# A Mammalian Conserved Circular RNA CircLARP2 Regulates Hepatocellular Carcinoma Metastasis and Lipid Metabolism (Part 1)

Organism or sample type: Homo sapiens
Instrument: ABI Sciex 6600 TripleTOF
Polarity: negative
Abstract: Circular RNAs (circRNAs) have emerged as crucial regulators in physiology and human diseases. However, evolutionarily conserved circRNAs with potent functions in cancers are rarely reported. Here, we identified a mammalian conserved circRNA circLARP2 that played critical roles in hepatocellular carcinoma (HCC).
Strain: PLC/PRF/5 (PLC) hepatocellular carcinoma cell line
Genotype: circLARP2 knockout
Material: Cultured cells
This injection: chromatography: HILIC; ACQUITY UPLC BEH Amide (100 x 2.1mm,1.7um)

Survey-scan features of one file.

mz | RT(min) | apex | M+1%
191.069 | 6.10 | 1.0e3 | -
175.071 | 6.11 | 3.5e3 | -
189.013 | 6.11 | 1.8e3 | -
275.054 | 6.11 | 1.8e3 | -
519.188 | 6.11 | 1.0e3 | -
186.038 | 6.12 | 1.0e3 | -
446.150 | 6.14 | 5.9e3 | 20
418.183 | 6.14 | 4.7e3 | 26
460.164 | 6.14 | 2.6e3 | 19
983.514 | 6.14 | 1.5e3 | 46
341.107 | 6.14 | 1.3e3 | -
379.087 | 6.14 | 1.2e3 | -
726.379 | 6.14 | 1.0e3 | -
418.113 | 6.15 | 5.4e3 | -
377.090 | 6.15 | 4.0e3 | -
333.058 | 6.15 | 3.4e3 | -
228.063 | 6.15 | 2.5e3 | -
404.103 | 6.15 | 2.1e3 | -
203.104 | 6.15 | 1.7e3 | -
562.196 | 6.15 | 1.5e3 | 33
487.177 | 6.16 | 6.3e3 | 22
479.115 | 6.16 | 5.5e3 | -
548.183 | 6.16 | 4.8e3 | 27
299.068 | 6.16 | 4.0e3 | -
447.207 | 6.16 | 3.2e3 | -
420.113 | 6.16 | 1.8e3 | -
473.160 | 6.16 | 1.4e3 | -
575.190 | 6.16 | 1.4e3 | -
547.181 | 6.16 | 1.2e3 | -
221.065 | 6.16 | 1.1e3 | -
188.103 | 6.16 | 1.1e3 | -
507.144 | 6.16 | 1.1e3 | -
443.142 | 6.18 | 2.5e3 | 38
344.107 | 6.18 | 1.7e3 | -
514.187 | 6.18 | 1.3e3 | -
283.142 | 6.18 | 1.0e3 | -
281.088 | 6.19 | 2.0e3 | -
201.085 | 6.19 | 1.7e3 | -
131.046 | 6.20 | 7.9e3 | 4
291.062 | 6.20 | 5.7e3 | -
322.073 | 6.20 | 2.0e3 | -
386.238 | 6.20 | 1.5e3 | -
402.163 | 6.20 | 1.3e3 | -
328.114 | 6.20 | 1.1e3 | -
226.047 | 6.21 | 4.2e3 | -
331.125 | 6.21 | 4.2e3 | 16
442.121 | 6.21 | 3.0e3 | -
421.139 | 6.21 | 2.8e3 | 20
201.089 | 6.21 | 2.2e3 | -
369.103 | 6.21 | 2.1e3 | 24
292.071 | 6.21 | 1.7e3 | 27
315.130 | 6.21 | 1.7e3 | -
253.008 | 6.21 | 1.5e3 | -
340.084 | 6.21 | 1.1e3 | -
391.018 | 6.21 | 1.1e3 | -
964.292 | 6.21 | 1.0e3 | -
318.094 | 6.22 | 4.7e3 | -
499.181 | 6.22 | 4.5e3 | 19
187.108 | 6.22 | 4.2e3 | -
398.121 | 6.22 | 3.8e3 | 17
450.090 | 6.22 | 3.2e3 | -
504.141 | 6.22 | 3.2e3 | -
830.323 | 6.22 | 3.0e3 | 23
319.093 | 6.22 | 2.8e3 | -
201.050 | 6.22 | 2.6e3 | -
213.017 | 6.22 | 2.5e3 | -
185.020 | 6.22 | 2.4e3 | -
314.130 | 6.22 | 2.3e3 | -
168.041 | 6.22 | 2.1e3 | -
526.123 | 6.22 | 2.1e3 | 20
203.050 | 6.22 | 2.1e3 | -
257.041 | 6.22 | 1.6e3 | -
353.104 | 6.22 | 1.5e3 | -
330.094 | 6.22 | 1.4e3 | -
770.303 | 6.22 | 1.1e3 | -
832.307 | 6.22 | 1.1e3 | -
513.196 | 6.22 | 1.1e3 | -
261.056 | 6.22 | 1.0e3 | -
433.190 | 6.24 | 8.9e3 | 23
145.013 | 6.24 | 8.0e3 | 7
571.130 | 6.24 | 6.1e3 | 22
573.221 | 6.24 | 5.6e3 | 24
398.117 | 6.24 | 3.4e3 | 19
707.194 | 6.24 | 1.9e3 | -
313.148 | 6.24 | 1.8e3 | -
444.212 | 6.24 | 1.7e3 | -
329.148 | 6.24 | 1.6e3 | -
230.020 | 6.24 | 1.5e3 | -
62.964 | 6.24 | 1.5e3 | -
402.115 | 6.24 | 1.4e3 | -
341.139 | 6.24 | 1.2e3 | -
269.017 | 6.24 | 1.1e3 | -
99.045 | 6.25 | 8.0e3 | -
410.099 | 6.26 | 9.5e3 | -
289.103 | 6.26 | 7.6e3 | -
285.080 | 6.26 | 2.9e3 | -
384.183 | 6.27 | 2.7e3 | -
112.040 | 6.27 | 1.6e3 | -
170.046 | 6.27 | 1.4e3 | -
430.229 | 6.27 | 1.1e3 | -
355.195 | 6.28 | 2.3e3 | -
566.293 | 6.28 | 1.6e3 | 36
715.349 | 6.28 | 1.4e3 | 44
169.062 | 6.29 | 6.6e3 | -
213.051 | 6.29 | 4.2e3 | -
139.051 | 6.29 | 3.4e3 | -
151.051 | 6.29 | 2.5e3 | -
355.200 | 6.29 | 1.9e3 | -
125.072 | 6.29 | 1.8e3 | -
399.197 | 6.29 | 1.1e3 | -
408.131 | 6.31 | 3.9e3 | -
259.129 | 6.31 | 1.7e3 | -
529.153 | 6.32 | 1.3e3 | -
631.190 | 6.32 | 1.1e3 | -
424.179 | 6.32 | 1.1e3 | -
506.134 | 6.33 | 4.6e3 | -
443.139 | 6.33 | 3.3e3 | 31
630.133 | 6.33 | 3.0e3 | -
373.185 | 6.33 | 2.1e3 | -
290.087 | 6.33 | 1.7e3 | -
404.102 | 6.33 | 1.7e3 | -
311.088 | 6.33 | 1.5e3 | -
473.160 | 6.33 | 1.5e3 | -
157.061 | 6.33 | 1.5e3 | -
517.140 | 6.33 | 1.1e3 | -
479.114 | 6.34 | 9.4e3 | -
377.081 | 6.34 | 5.3e3 | -
756.298 | 6.34 | 4.6e3 | 39
284.097 | 6.34 | 4.3e3 | -
225.100 | 6.34 | 4.1e3 | -
269.020 | 6.34 | 3.4e3 | -
113.034 | 6.34 | 3.3e3 | -
329.142 | 6.34 | 2.7e3 | -
160.061 | 6.34 | 2.4e3 | -
276.138 | 6.34 | 2.4e3 | -
599.213 | 6.34 | 2.3e3 | -
129.018 | 6.34 | 2.0e3 | -
148.060 | 6.34 | 1.8e3 | -
361.123 | 6.34 | 1.8e3 | -
516.203 | 6.34 | 1.7e3 | -
145.098 | 6.34 | 1.7e3 | -
519.228 | 6.34 | 1.5e3 | -
305.100 | 6.34 | 1.2e3 | -
173.094 | 6.34 | 1.2e3 | -
611.137 | 6.34 | 1.2e3 | -
158.044 | 6.34 | 1.1e3 | -
147.030 | 6.34 | 1.1e3 | -
128.034 | 6.35 | 9.0e3 | 7
168.076 | 6.35 | 8.1e3 | -
159.030 | 6.35 | 7.6e3 | -
87.008 | 6.35 | 7.2e3 | -
217.029 | 6.35 | 6.8e3 | -
360.128 | 6.35 | 6.3e3 | -
418.182 | 6.35 | 5.8e3 | -
125.024 | 6.35 | 5.7e3 | 9
377.085 | 6.35 | 4.5e3 | -
298.117 | 6.35 | 4.3e3 | -
331.042 | 6.35 | 4.0e3 | -
145.060 | 6.35 | 3.8e3 | -
369.175 | 6.35 | 3.8e3 | 19
261.057 | 6.35 | 3.7e3 | -
280.104 | 6.35 | 3.2e3 | -
379.081 | 6.35 | 2.9e3 | -
244.166 | 6.35 | 2.9e3 | -
351.136 | 6.35 | 2.8e3 | -
162.074 | 6.35 | 2.7e3 | -
444.258 | 6.35 | 2.1e3 | -
71.014 | 6.35 | 1.9e3 | -
97.030 | 6.35 | 1.7e3 | -
547.173 | 6.35 | 1.5e3 | -
315.165 | 6.35 | 1.3e3 | -
325.150 | 6.35 | 1.3e3 | -
114.020 | 6.35 | 1.2e3 | -
202.078 | 6.35 | 1.2e3 | -
72.993 | 6.35 | 1.1e3 | -
93.045 | 6.36 | 6.6e3 | -
178.501 | 6.36 | 6.6e3 | -
137.034 | 6.36 | 5.8e3 | -
374.085 | 6.36 | 5.5e3 | -
280.101 | 6.36 | 5.3e3 | -
348.139 | 6.36 | 2.7e3 | -
355.230 | 6.36 | 2.6e3 | 24
379.088 | 6.36 | 2.2e3 | -
281.085 | 6.36 | 2.2e3 | -
282.068 | 6.36 | 2.1e3 | -
457.137 | 6.36 | 1.9e3 | -
390.039 | 6.36 | 1.7e3 | -
497.182 | 6.36 | 1.5e3 | -
211.004 | 6.36 | 1.4e3 | -
153.585 | 6.36 | 1.2e3 | -
143.034 | 6.36 | 1.0e3 | -
137.037 | 6.37 | 6.7e3 | -
110.073 | 6.37 | 3.1e3 | -
176.040 | 6.37 | 2.3e3 | -
700.330 | 6.37 | 2.1e3 | 30
197.056 | 6.37 | 1.5e3 | -
345.213 | 6.37 | 1.2e3 | -
175.095 | 6.37 | 1.2e3 | -
484.141 | 6.39 | 6.3e3 | 28
213.382 | 6.39 | 6.0e3 | -
